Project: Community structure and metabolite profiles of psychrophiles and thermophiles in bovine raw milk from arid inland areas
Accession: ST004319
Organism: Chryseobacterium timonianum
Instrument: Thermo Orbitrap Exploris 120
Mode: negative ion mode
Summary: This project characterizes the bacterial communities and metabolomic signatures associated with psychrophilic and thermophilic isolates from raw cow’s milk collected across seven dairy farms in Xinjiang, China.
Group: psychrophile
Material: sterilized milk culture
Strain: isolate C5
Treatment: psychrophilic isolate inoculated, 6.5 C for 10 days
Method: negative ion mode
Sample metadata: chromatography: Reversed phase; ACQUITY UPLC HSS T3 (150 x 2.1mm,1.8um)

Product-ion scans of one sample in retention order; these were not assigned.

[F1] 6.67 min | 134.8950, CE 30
134.8951 100
134.8689 2
134.9222 1
134.9167 1
134.9398 1

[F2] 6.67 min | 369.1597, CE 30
168.9900 100
323.3301 68
323.1575 58
104.8708 34
175.8730 32

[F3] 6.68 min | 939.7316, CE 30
116.9291 100
299.2622 84
224.2476 79
255.2330 66

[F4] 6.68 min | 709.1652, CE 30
541.2524 100
299.2598 99
463.0939 94
443.0904 84
583.3032 81
423.0818 76
523.1151 74
388.9706 73
390.9678 57
403.0787 51
651.3462 47
389.9654 44
274.8844 36
383.0675 36
409.2456 34
483.1042 31
663.0087 29
391.2382 25

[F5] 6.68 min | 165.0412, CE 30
149.0101 100
165.0414 42

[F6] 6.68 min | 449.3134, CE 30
271.0331 100
393.1941 71
269.0351 38
414.1930 24
221.0863 22
395.1956 22
270.0344 21
159.0852 16
391.2156 12
116.0720 12
225.0082 9
394.2000 9
163.9401 9
82.0286 8
188.0637 8

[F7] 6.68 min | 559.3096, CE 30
391.2359 100
70.4501 26
100.1837 24
98.6451 22

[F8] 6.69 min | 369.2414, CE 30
168.9898 100
323.3336 98
323.1583 62
209.0661 57
174.8257 46
89.0370 46

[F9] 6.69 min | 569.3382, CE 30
391.2350 100
392.2373 10
523.3331 5

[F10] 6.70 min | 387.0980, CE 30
75.7770 100
299.2477 100
90.1292 98
152.5385 95

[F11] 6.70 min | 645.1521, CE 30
627.5220 100
512.1710 30
513.1689 23
409.2039 14
511.1707 13
399.0811 12
255.2336 11
152.9958 8
573.4010 6
373.1492 6

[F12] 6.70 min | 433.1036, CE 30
91.0225 100
60.9169 58

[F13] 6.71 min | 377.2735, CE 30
210.3285 100
62.0646 98

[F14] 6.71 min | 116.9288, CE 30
116.9289 100
99.9261 2

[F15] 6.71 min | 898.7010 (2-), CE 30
674.6381 100
900.7395 68
692.6492 55
854.7007 54
675.1389 41
673.6354 35
695.1456 33
901.7415 33
615.1204 25
575.1091 25
595.1147 24
655.1336 24
635.1291 22
555.1024 21
691.6464 20
535.0938 18
675.6423 17
672.6293 15
515.0905 13
750.4581 11
855.7047 10
495.0821 9

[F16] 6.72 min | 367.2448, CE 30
349.1700 100
299.2595 59
231.0666 39

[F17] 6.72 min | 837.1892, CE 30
116.9289 100
283.2646 95
491.0912 91
241.0141 89
531.1024 84
551.1112 82
786.6663 80
511.0959 78
571.1132 74
451.0750 69
269.2485 60
631.1360 57
282.2528 55
168.0437 51
591.1187 49
818.3184 48
611.1208 46
152.9972 39
259.0236 39
281.2495 38
284.2697 33
471.0806 33

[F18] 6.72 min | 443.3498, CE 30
359.1548 100
427.2173 52
102.0563 34
428.2206 10
308.2557 9
233.0744 7
63.9638 7

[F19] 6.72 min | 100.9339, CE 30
100.9339 100
73.0297 4
57.0348 2
62.9655 1

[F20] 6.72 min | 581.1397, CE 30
152.9969 100
255.2341 85
279.2324 80
535.1370 66
357.8255 37
534.1368 37
187.1630 37
79.9593 32

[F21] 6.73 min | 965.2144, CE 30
599.1085 100
619.1144 97
639.1210 91
659.1281 82
579.1013 75
679.1332 74
559.0965 66
539.0880 59
719.1479 55
699.1392 55
739.1502 45
519.0823 40
116.9287 38
499.0763 29
279.2336 25
759.1572 22
281.2483 17
600.1060 16
479.0661 15
660.1254 15
255.2334 14
620.1190 14

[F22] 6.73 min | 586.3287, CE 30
61.9885 100
419.0518 27
461.0983 16
541.2545 14
159.0853 13
255.2321 9
404.8007 4

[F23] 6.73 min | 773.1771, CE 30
281.2494 100
283.2654 27
116.9289 13
196.8952 10
282.2526 10
309.2806 9
641.0027 8
508.2768 7
178.8854 7
546.4938 6
152.9966 5
267.2338 5
168.0438 5
89.0248 5

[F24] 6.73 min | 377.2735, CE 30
135.9675 100
68.0090 95

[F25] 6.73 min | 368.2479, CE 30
168.9901 100
235.8583 81
240.2532 72

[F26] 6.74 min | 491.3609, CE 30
433.2643 100
434.2675 13

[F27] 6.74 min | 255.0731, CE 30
106.8485 100
99.0603 86

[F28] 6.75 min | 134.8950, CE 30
134.8951 100
134.8684 3
134.0480 1
134.9220 1
134.9391 1

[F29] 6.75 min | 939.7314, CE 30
116.9292 100
569.9878 31
101.9100 25
175.9933 25
126.0923 24

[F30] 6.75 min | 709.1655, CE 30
583.3010 100
541.2537 71
388.9683 57
463.0962 48
443.0898 41
523.1160 41
651.3505 41
279.2347 38
403.0751 36
274.8828 35
390.9687 32
116.9292 28
383.0698 25
483.1055 22
253.2181 20
659.4321 20
193.1355 20
255.2335 19
389.9620 18
94.8966 16
196.9687 16

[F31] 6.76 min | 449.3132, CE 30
271.0316 100
159.0854 61
269.0359 56

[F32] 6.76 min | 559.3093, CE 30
391.2343 100
559.3030 70
423.1826 20
165.0396 18
262.0294 17
319.1287 17
81.9658 17

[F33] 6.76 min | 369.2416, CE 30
323.3335 100
323.1575 51
168.9902 38
209.0675 20
233.0846 20
216.9556 19
122.0416 18
135.8857 17

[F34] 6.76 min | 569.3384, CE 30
391.2349 100
392.2374 12
523.3321 5

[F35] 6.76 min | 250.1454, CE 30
250.1455 100
250.2532 1

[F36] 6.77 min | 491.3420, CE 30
433.2643 100
434.2665 12

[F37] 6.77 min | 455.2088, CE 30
391.2351 100
409.2458 85
455.2103 24
410.2500 8
392.2368 8

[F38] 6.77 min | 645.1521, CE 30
627.5223 100
512.1677 29
513.1689 23
511.1695 12
409.2055 10
255.2326 7
152.9972 7
449.2322 6
78.9592 4
391.2341 4

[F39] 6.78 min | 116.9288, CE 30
116.9289 100
99.9261 2

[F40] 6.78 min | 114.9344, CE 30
114.9345 100
97.9317 3
71.0141 1
96.1017 1
72.9063 1

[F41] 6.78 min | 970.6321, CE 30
116.9289 100
117.9290 4

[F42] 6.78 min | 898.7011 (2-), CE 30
673.6349 100
674.6384 55
691.6446 49
900.7373 48
853.6982 35
854.7025 33
692.6486 30
672.6322 24
437.4226 13
436.4182 10
690.6446 9
179.0566 9
901.7403 9
695.1477 8
675.1426 8
750.4616 7
278.2500 7
412.3917 7
411.3875 6
555.1042 6
615.1208 6
900.5374 6

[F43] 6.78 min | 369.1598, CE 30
323.3337 100
324.3406 35
224.1191 25

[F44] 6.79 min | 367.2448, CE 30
231.0667 100
298.1247 85
349.2780 79
311.9004 71
358.7696 67
313.7777 59

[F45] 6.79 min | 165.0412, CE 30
149.0101 100
165.0413 44
74.9911 5

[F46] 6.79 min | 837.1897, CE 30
283.2643 100
241.0125 91
116.9289 88
269.2492 81
152.9964 56
786.6597 53
531.1034 52
551.1104 51
722.2457 48
284.2681 45
255.2325 45
491.0900 44
281.2492 43
511.0957 40
282.2529 40
611.1277 40
571.1125 39
631.1344 39
785.6563 36
723.2460 35
471.0826 33
819.3134 30

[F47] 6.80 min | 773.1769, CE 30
281.2494 100
283.2653 20
116.9291 15
282.2529 11
196.8952 9
309.2806 8
641.0002 7
178.8842 6
267.2345 5
168.0434 5
152.9962 5

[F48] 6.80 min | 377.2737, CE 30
64.2754 100
57.7114 99
233.2222 97
227.6003 88
61.7130 79
137.5510 74

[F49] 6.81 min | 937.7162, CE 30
116.9291 100
279.2342 97
526.1904 70
541.2101 65
241.2176 53
283.2635 34
280.2369 34
627.2637 32
397.1371 28
100.9342 27
287.2971 25
551.1163 25
161.9123 22

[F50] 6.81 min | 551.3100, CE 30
551.3095 100
493.2307 12
395.2284 3
394.2192 2
494.2341 2
511.2383 2
237.0964 1
209.1014 1
264.0818 1
322.0895 1
391.2358 1
419.2686 1
337.1475 1
241.2190 1
265.0909 1
239.1120 1

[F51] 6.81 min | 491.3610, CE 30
433.2646 100
434.2664 12

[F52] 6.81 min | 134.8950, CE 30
134.8951 100
134.8664 4
134.0477 1
134.9166 1
134.9220 1
134.9400 1

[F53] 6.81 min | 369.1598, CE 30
323.3337 100
109.0241 31
270.9741 30

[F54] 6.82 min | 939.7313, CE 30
116.9293 100
469.3362 83
279.2351 36
470.3418 28
862.3912 25
936.4034 24
99.9262 24
255.2347 21
256.1213 21
193.0014 20

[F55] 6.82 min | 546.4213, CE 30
546.4210 100
96.9605 8
511.1680 3
213.1860 2
410.2058 1
352.8261 1
541.6125 1

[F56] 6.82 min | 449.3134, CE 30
271.0339 100
269.0358 37
449.3192 34
185.0450 29

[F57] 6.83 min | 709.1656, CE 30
541.2534 100
279.2348 92
583.2997 65
253.2182 47
255.2328 45
281.2472 45
443.0920 44
388.9716 44
152.9961 42
274.8832 38
390.9678 38
116.9283 37
241.2192 35
651.3459 33
523.1188 31
463.0968 31
277.2184 30
634.1104 26
423.0774 24

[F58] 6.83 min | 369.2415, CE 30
323.3338 100
323.1545 73
168.9900 56
189.1022 20

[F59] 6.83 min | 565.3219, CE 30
469.3339 100
470.3383 14
175.1161 11
324.2565 9

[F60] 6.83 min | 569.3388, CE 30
391.2350 100
392.2374 11
523.3333 4

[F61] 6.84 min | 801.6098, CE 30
469.3335 100
279.2337 16
470.3367 13
295.2651 12
255.2337 10
277.2182 9
281.2494 6
278.2213 5
116.9289 5
196.8953 5

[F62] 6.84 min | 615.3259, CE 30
283.2651 100
551.3085 70
393.1973 33
552.3131 18
568.5328 15
396.1953 14
281.2511 11
412.1916 10
451.1528 6
121.0860 6
104.9390 6
581.4005 6

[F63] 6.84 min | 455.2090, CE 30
391.2352 100
409.2459 83
455.2097 19
392.2366 8
410.2491 7
